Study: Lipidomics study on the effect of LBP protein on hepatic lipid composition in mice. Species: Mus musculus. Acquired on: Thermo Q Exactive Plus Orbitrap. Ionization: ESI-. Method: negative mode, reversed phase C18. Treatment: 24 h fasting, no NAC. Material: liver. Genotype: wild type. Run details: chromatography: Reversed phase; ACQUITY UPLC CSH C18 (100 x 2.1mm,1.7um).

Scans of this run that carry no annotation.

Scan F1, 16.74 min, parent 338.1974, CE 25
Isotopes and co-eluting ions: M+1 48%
mz = [110.9510, 139.1307, 140.1214, 164.8867, 221.1552, 235.1204, 275.3282];
intensity = [76, 79, 74, 72, 100, 83, 68];

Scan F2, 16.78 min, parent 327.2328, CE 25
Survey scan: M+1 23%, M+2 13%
mz = [80.8804, 110.9466, 137.8853, 220.9577, 283.2422, 301.2245, 327.2280];
intensity = [13, 15, 12, 13, 38, 40, 100];

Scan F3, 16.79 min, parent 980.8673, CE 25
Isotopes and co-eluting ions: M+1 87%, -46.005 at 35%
mz = [94.8734, 151.1004, 155.1499, 303.2324];
intensity = [10, 9, 10, 100];

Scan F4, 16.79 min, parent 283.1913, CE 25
mz = [157.8859, 207.0099, 215.0066, 239.2005, 265.1813, 274.1754, 283.1944];
intensity = [8, 10, 11, 11, 22, 9, 100];

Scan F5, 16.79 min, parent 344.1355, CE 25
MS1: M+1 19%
mz = [87.9151, 94.8547, 180.1185, 301.2077, 329.9576];
intensity = [51, 45, 49, 100, 48];

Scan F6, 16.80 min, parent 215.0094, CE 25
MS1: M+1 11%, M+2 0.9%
mz = [214.9608, 215.0094, 215.0587, 215.1279];
intensity = [1, 100, 1, 1];

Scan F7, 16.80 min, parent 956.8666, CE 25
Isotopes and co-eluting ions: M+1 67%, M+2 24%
mz = [144.9133, 207.7574, 229.9444, 279.2332, 281.2127, 281.2485, 283.2653];
intensity = [2, 2, 2, 5, 3, 100, 9];

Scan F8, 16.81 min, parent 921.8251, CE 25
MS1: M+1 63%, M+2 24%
mz = [89.8656, 284.0323, 301.2079, 301.2409, 652.9472, 743.6105];
intensity = [53, 60, 100, 70, 65, 83];

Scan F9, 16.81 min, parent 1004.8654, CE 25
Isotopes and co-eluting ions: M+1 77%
mz = [110.9430, 133.0120, 152.0763, 165.1312, 220.0728, 301.1960, 301.2377, 327.2330, 402.9418, 669.3135, 986.5939];
intensity = [32, 29, 27, 25, 26, 42, 100, 60, 27, 30, 33];

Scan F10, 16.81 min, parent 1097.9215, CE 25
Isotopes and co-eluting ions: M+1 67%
mz = [164.0733, 168.0423, 219.2340, 226.9065, 283.2645, 301.2270, 753.6316, 781.6582, 1037.9072];
intensity = [11, 14, 10, 27, 31, 19, 42, 15, 100];

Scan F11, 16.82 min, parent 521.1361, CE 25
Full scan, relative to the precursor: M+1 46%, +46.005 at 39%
mz = [226.9410, 254.9218, 276.0148, 301.2359, 358.9802, 402.0523, 437.0432, 461.0800, 478.3656, 479.0896];
intensity = [34, 34, 32, 39, 38, 40, 52, 57, 32, 100];

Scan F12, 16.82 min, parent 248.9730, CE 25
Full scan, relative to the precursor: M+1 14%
mz = [112.9846, 248.9730];
intensity = [5, 100];

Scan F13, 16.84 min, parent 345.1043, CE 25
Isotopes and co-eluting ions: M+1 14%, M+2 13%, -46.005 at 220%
mz = [115.9195, 128.1370, 202.9280, 239.0413, 253.8155, 299.0988, 301.2129];
intensity = [49, 38, 58, 100, 49, 71, 41];

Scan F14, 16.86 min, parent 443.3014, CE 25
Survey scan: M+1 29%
mz = [84.9436, 113.0233, 227.7600, 227.7824, 301.2230];
intensity = [29, 100, 74, 34, 61];

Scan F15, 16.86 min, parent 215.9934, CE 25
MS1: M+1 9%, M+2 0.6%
mz = [125.8723, 144.0079, 157.8625, 215.9932];
intensity = [1, 2, 1, 100];

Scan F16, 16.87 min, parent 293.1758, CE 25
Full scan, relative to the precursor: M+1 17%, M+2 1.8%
mz = [122.9360, 186.8695, 192.1143, 193.1590, 220.1473, 221.1293, 221.1543, 230.0760, 236.1050, 236.1327, 249.1860, 252.1885, 293.1759];
intensity = [2, 2, 3, 42, 17, 3, 72, 3, 100, 3, 20, 2, 62];

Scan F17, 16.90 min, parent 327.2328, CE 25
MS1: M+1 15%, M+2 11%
mz = [75.0074, 110.9307, 233.0760, 283.2424, 301.2311, 327.2300];
intensity = [16, 19, 12, 58, 20, 100];

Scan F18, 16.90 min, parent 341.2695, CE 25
mz = [75.0076, 89.0229, 239.0425, 281.0880, 283.2649, 297.2437, 341.2700];
intensity = [100, 26, 23, 27, 27, 79, 27];

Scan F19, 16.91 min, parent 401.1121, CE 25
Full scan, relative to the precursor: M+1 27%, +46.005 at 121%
mz = [85.1081, 144.8874, 219.0640, 317.0161, 359.0646, 401.1107];
intensity = [30, 31, 32, 58, 100, 56];

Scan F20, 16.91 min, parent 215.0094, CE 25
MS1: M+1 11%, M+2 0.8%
mz = [214.9604, 214.9701, 215.0092, 215.0586, 215.1273];
intensity = [1, 1, 100, 1, 1];

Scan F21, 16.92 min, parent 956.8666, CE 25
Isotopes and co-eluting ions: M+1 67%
mz = [120.8678, 135.0912, 279.2322, 281.2485, 301.2028, 301.2414];
intensity = [19, 17, 86, 100, 33, 38];

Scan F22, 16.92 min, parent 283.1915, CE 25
mz = [200.0865, 212.0441, 215.0109, 231.2773, 239.1617, 265.1813, 283.1940];
intensity = [8, 8, 8, 9, 8, 23, 100];

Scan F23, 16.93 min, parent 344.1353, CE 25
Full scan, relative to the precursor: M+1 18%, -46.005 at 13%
mz = [89.9351, 237.0317, 253.1923, 301.2384];
intensity = [57, 52, 77, 100];

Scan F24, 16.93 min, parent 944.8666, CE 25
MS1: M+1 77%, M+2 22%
mz = [161.0499, 231.2722, 255.2350, 281.2468, 414.6674, 625.2183];
intensity = [14, 15, 21, 100, 14, 15];

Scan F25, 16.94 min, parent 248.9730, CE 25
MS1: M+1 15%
mz = [112.9846, 248.9729];
intensity = [5, 100];

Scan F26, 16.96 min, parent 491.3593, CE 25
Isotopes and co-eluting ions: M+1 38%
mz = [78.0695, 144.9154, 301.2020, 301.2418, 337.6965, 428.1209];
intensity = [43, 65, 83, 100, 45, 49];

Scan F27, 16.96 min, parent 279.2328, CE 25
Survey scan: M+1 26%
mz = [149.0426, 279.2327];
intensity = [2, 100];

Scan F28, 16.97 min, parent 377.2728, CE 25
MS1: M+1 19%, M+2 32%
mz = [101.7757, 106.4934, 119.3391, 126.2271, 127.2582, 229.4096, 281.1047, 310.5795, 350.0241];
intensity = [40, 51, 53, 54, 39, 100, 44, 43, 45];

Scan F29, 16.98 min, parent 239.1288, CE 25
mz = [102.9558, 104.9743, 114.9572, 151.1120, 171.1015, 195.1375, 196.9938, 223.0275, 239.1262];
intensity = [50, 20, 21, 49, 24, 95, 31, 30, 100];

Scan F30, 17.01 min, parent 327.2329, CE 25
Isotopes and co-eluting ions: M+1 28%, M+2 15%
mz = [75.0080, 110.9530, 209.8247, 258.0964, 283.2442, 301.2137, 327.2285];
intensity = [15, 16, 12, 13, 69, 47, 100];

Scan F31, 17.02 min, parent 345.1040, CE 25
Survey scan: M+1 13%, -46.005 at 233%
mz = [110.0077, 110.9399, 115.9189, 144.9023, 202.9280, 239.0403, 250.7832, 299.0984, 301.2086, 335.3896];
intensity = [35, 42, 42, 44, 64, 100, 40, 91, 37, 38];

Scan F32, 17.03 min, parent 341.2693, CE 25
mz = [75.0076, 101.0230, 111.9514, 179.0545, 230.1752, 239.0403, 281.0877, 283.2642, 297.2429, 313.2363];
intensity = [100, 16, 14, 29, 25, 35, 48, 47, 69, 23];

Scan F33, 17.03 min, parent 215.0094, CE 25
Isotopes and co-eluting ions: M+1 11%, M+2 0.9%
mz = [214.7826, 214.9601, 215.0092, 215.0481, 215.0576, 215.1270];
intensity = [1, 1, 100, 1, 1, 1];

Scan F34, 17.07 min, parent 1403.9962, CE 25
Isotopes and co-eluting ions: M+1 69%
mz = [78.9579, 92.0485, 121.0199, 152.9950, 255.2330, 281.2496, 301.2120, 309.2086, 350.1499, 391.2271, 409.2350, 466.3469, 673.4819, 842.7831, 1403.9889];
intensity = [34, 27, 24, 55, 100, 48, 32, 23, 23, 76, 30, 26, 66, 25, 60];

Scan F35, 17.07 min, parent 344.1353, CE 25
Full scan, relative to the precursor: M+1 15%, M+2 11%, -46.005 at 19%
mz = [130.0065, 165.8056, 183.8042, 220.1248, 226.7733, 301.2324];
intensity = [33, 36, 37, 39, 45, 100];

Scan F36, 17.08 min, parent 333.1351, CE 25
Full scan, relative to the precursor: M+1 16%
mz = [76.9234, 98.2769, 112.1831, 158.5101, 231.2644, 265.1476];
intensity = [9, 11, 10, 12, 12, 100];

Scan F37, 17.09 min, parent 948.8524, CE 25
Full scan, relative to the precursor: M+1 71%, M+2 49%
mz = [146.2553, 174.1185, 246.7483, 275.6771, 301.2133, 367.5090];
intensity = [35, 31, 38, 36, 100, 27];

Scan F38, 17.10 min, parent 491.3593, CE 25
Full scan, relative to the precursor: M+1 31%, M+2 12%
mz = [91.8663, 110.9538, 156.1399, 244.9410, 301.2100, 455.3027];
intensity = [29, 34, 31, 30, 100, 35];

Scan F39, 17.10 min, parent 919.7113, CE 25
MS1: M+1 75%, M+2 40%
mz = [110.9554, 210.8526, 301.2080, 302.8493, 425.0081, 741.6089, 844.5158, 873.7023];
intensity = [33, 22, 24, 26, 25, 100, 27, 28];

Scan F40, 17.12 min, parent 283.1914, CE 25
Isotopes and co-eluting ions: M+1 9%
mz = [209.1737, 221.1906, 234.7399, 239.2020, 265.1804, 283.1954];
intensity = [7, 9, 8, 12, 19, 100];

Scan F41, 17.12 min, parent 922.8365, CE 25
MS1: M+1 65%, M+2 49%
mz = [96.0984, 280.7172, 301.2019, 301.2417, 449.5422, 484.5324];
intensity = [47, 47, 100, 92, 50, 45];

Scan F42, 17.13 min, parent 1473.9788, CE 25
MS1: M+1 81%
mz = [78.9579, 152.9949, 168.0576, 232.1320, 279.2330, 294.7755, 326.1441, 415.2269, 433.2392, 773.8004, 1294.0013, 1473.9630];
intensity = [29, 48, 25, 23, 100, 22, 22, 54, 26, 25, 27, 95];

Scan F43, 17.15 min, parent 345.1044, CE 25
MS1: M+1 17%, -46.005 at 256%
mz = [87.1169, 101.9029, 202.9304, 214.1948, 239.0423, 299.0994, 301.2262, 308.9095];
intensity = [14, 14, 25, 15, 35, 44, 100, 29];

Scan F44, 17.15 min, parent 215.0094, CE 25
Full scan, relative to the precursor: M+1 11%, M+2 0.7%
mz = [214.9599, 215.0093, 215.1281];
intensity = [1, 100, 1];

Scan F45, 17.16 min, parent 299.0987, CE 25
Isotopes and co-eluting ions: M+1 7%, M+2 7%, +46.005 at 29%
mz = [75.0078, 154.9473, 196.9942, 203.1443, 239.0410, 252.9965, 257.0506, 271.0079, 299.0981];
intensity = [3, 4, 28, 3, 100, 5, 14, 5, 20];

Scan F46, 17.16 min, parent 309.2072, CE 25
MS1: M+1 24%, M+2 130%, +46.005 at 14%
mz = [75.0074, 115.9650, 149.0960, 174.9555, 220.2623, 240.9062, 249.2231, 257.8533, 293.2116];
intensity = [27, 22, 71, 84, 29, 22, 25, 25, 100];

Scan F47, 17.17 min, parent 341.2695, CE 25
mz = [75.0076, 89.0233, 110.9436, 179.0555, 239.0411, 281.0883, 283.0267, 283.2643, 297.2436, 341.2720];
intensity = [100, 20, 14, 16, 43, 41, 15, 26, 65, 31];

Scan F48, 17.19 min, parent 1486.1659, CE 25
mz = [78.9576, 110.1365, 301.2180, 508.3559, 881.4854, 969.2257, 1325.1150];
intensity = [70, 51, 100, 60, 56, 59, 90];

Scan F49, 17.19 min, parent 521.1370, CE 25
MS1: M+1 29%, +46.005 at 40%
mz = [82.9038, 119.8496, 200.1822, 246.2356, 301.2117, 301.2474, 437.0436, 461.0777, 479.0909, 493.2855];
intensity = [34, 31, 35, 29, 97, 38, 47, 67, 100, 34];

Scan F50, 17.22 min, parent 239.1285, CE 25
mz = [102.9558, 110.9484, 112.9846, 171.8507, 183.9109, 195.1019, 195.1386, 223.0278, 239.1297];
intensity = [100, 14, 18, 12, 13, 27, 72, 15, 56];

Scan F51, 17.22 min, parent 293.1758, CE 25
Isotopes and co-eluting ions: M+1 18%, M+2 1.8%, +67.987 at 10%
mz = [75.0914, 116.8783, 123.0595, 192.1146, 193.1591, 207.1392, 208.0642, 220.1463, 221.1291, 221.1542, 221.1797, 236.0648, 236.1050, 249.1857, 251.1661, 293.1774];
intensity = [1, 1, 1, 2, 28, 2, 8, 17, 2, 71, 1, 2, 100, 16, 1, 63];
